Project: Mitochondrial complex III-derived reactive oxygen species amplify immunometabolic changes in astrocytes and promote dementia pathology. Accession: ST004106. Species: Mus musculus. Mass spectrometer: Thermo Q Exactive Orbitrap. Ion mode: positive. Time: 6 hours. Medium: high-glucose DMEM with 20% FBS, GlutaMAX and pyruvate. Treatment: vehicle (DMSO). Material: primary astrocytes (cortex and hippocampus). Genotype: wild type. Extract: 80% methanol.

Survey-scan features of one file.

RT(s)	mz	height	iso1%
658	233.061	6.9e5	-
658	124.087	6.1e5	-
658	164.091	5.4e5	-
658	220.081	5.4e5	-
660	176.103	1.4e7	7
660	159.076	4.7e6	6
660	260.073	3.4e6	7
660	198.084	2.4e6	6
660	340.027	5.5e5	-
661	262.050	1.7e7	3
661	290.084	6.7e5	13
661	148.060	6.6e5	-
662	164.074	5.4e5	-
663	348.070	1.2e6	12
664	206.055	2.8e6	5
666	286.590	7.7e5	32
666	251.069	7.0e5	14
667	184.080	1.8e6	-
667	185.070	1.1e6	-
667	148.060	1.1e6	-
667	389.121	8.8e5	12
667	378.124	7.3e5	47
667	124.999	6.4e5	-
667	582.209	5.3e5	30
668	367.139	6.4e7	11
668	427.105	2.9e6	15
668	268.102	2.0e6	12
668	395.160	7.5e5	13
668	550.204	6.5e5	13
669	184.073	3.3e8	5
672	83.060	4.3e6	-
672	184.066	1.6e6	-
672	185.070	1.1e6	-
672	184.084	7.6e5	-
673	219.097	1.5e6	10
673	428.178	8.4e5	18
673	339.107	7.9e5	12
673	156.042	7.0e5	-
673	184.060	5.2e5	-
674	491.156	4.0e6	17
674	513.140	1.4e6	17
676	245.113	2.0e6	12
677	308.090	8.3e7	10
677	276.118	1.2e6	13
679	615.173	1.7e6	27
679	561.196	6.0e5	23
679	637.155	5.5e5	24
680	179.048	7.6e5	-
681	175.071	5.7e5	4
682	306.129	7.5e6	12
682	330.072	6.2e6	11
682	346.046	9.0e5	12
683	84.044	2.2e6	-
683	328.111	9.8e5	15
685	83.060	3.5e6	-
685	120.065	1.4e6	-
685	148.065	1.3e6	-
685	148.053	1.2e6	-
685	144.065	1.1e6	-
686	249.107	1.5e7	10
686	595.157	6.4e5	27
686	271.089	5.8e5	-
687	84.044	2.9e6	5
687	317.082	8.9e5	21
688	148.060	2.2e8	0
688	130.050	3.0e7	5
688	149.063	1.3e7	2
688	102.055	4.7e6	5
688	171.076	3.6e6	7
688	116.070	2.1e6	-
688	323.180	1.1e6	15
689	435.127	2.2e6	14
689	231.097	1.1e6	10
689	310.112	6.8e5	13
689	282.118	5.3e5	-
691	288.074	1.2e7	8
691	126.022	7.3e5	-
691	270.063	7.2e5	-
692	162.068	6.6e5	-
692	98.060	5.3e5	-
693	83.060	3.4e6	-
693	310.056	1.5e6	9
693	449.142	1.3e6	16
693	331.098	6.2e5	-
694	165.051	4.4e6	-
694	116.070	3.9e6	6
694	185.092	8.3e5	9
695	162.076	1.2e8	7
695	144.065	1.4e7	6
695	291.154	8.3e5	17
696	114.091	9.9e5	8
698	98.071	1.0e6	-
698	184.058	8.4e5	7
699	83.060	3.2e6	-
699	123.055	1.1e6	-
700	118.086	8.4e6	-
702	134.045	1.7e7	4
702	116.034	6.1e5	-
704	88.039	1.1e6	3
704	219.097	8.9e5	10
